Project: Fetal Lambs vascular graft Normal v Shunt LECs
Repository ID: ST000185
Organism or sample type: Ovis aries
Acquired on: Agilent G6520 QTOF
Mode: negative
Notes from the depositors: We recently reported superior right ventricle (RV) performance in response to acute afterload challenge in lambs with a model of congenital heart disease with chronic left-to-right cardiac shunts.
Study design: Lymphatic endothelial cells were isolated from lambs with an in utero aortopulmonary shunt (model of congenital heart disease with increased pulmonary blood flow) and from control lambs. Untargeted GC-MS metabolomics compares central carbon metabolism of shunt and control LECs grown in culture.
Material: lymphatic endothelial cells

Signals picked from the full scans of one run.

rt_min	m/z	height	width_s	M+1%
17.44	116.025	1.4e4	21	-
17.44	196.036	2.5e3	22	-
17.45	377.993	2.3e3	23	-
17.45	300.016	1.8e3	24	-
17.49	301.012	6.8e3	23	-
17.49	171.138	1.6e3	38	-
17.54	362.049	1.5e4	12	14
17.54	384.030	2.0e3	9	25
17.89	248.973	3.6e3	15	-
17.89	192.996	2.8e3	28	-
18.12	275.016	9.4e3	11	-
18.22	173.007	8.0e3	14	10
18.22	117.018	2.7e3	14	-
18.22	147.028	1.6e3	9	-
18.27	191.019	5.0e4	12	8
18.27	129.019	3.0e3	11	-
18.27	154.994	2.3e3	10	-
18.29	294.994	3.7e3	14	-
18.29	192.993	2.9e3	5	-
18.29	372.969	2.3e3	18	26
18.30	111.008	2.0e3	12	-
18.35	620.017	4.5e3	12	22
18.35	764.048	2.2e3	11	30
18.37	742.065	1.2e4	12	28
18.54	192.998	2.8e3	15	-
18.59	194.938	1.7e3	7	-
18.62	166.022	2.4e3	157	-
18.70	184.985	6.1e3	12	-
18.77	340.942	1.7e3	10	-
18.82	440.038	3.2e3	13	-
18.82	463.019	1.9e3	14	-
18.84	426.020	1.3e4	13	16
18.85	441.039	1.4e4	13	-
18.87	248.970	2.4e3	112	-
18.87	192.996	2.4e3	17	-
18.92	474.840	2.4e3	31	-
18.95	254.900	1.7e3	89	-
19.00	192.993	2.6e3	7	-
19.05	322.929	2.8e3	10	-
19.07	166.976	3.1e3	12	-
19.07	244.964	2.8e3	129	-
19.09	322.932	3.0e3	10	-
19.10	78.959	1.7e3	11	-
19.49	516.020	2.1e3	20	-
19.49	412.823	1.6e3	6	-
19.52	505.986	3.8e3	21	-
19.54	194.890	1.7e3	23	-
19.59	433.294	2.3e3	338	-
19.67	174.955	1.7e3	107	-
19.69	442.015	7.8e3	13	19
19.70	141.016	1.7e3	58	-
19.79	338.985	4.8e3	11	-
19.80	192.993	2.1e3	19	-
19.92	808.115	1.5e4	11	31
19.92	403.555	1.2e4	11	34
19.92	830.095	1.9e3	12	39
19.95	534.803	1.8e3	9	-
19.97	810.119	1.8e3	13	-
20.25	192.883	1.7e3	71	-
20.29	521.981	2.9e3	22	-
20.29	412.828	2.0e3	46	-
20.44	254.901	1.8e3	70	-
20.50	166.023	1.6e3	77	-
20.67	194.886	1.8e3	53	-
20.69	412.825	2.1e3	10	-
20.70	412.830	1.8e3	10	-
20.77	352.855	1.6e3	116	28
20.79	192.993	2.4e3	17	-
20.84	193.026	1.6e3	15	-
20.87	254.902	1.9e3	9	-
20.90	438.852	1.7e3	18	-
20.92	235.003	2.9e3	7	-
21.00	412.828	2.1e3	26	-
21.09	192.994	1.8e3	11	-
21.10	414.851	1.8e3	28	-
21.14	235.016	2.9e3	12	-
21.17	194.884	1.9e3	16	-
21.24	194.937	2.3e3	118	-
21.39	414.858	2.0e3	10	-
21.39	192.883	1.7e3	79	-
21.42	436.856	1.7e3	15	-
21.44	476.838	1.9e3	47	-
21.45	207.009	5.5e3	588	-
21.47	217.002	4.0e3	598	-
21.47	192.993	2.0e3	33	-
21.49	258.920	3.2e3	149	-
21.50	193.025	1.8e3	44	-
21.54	242.966	3.2e3	496	-
21.59	412.828	2.3e3	23	-
21.60	194.885	1.8e3	20	-
21.64	414.854	1.9e3	15	-
21.65	335.903	1.7e3	9	-
21.72	412.831	1.9e3	7	-
21.89	440.857	1.6e3	13	-
21.92	120.038	2.1e3	695	-
21.92	414.857	2.0e3	11	-
21.92	192.993	2.0e3	31	-
22.00	141.016	1.7e3	40	-
22.04	414.861	2.0e3	6	-
22.12	352.855	2.0e3	100	-
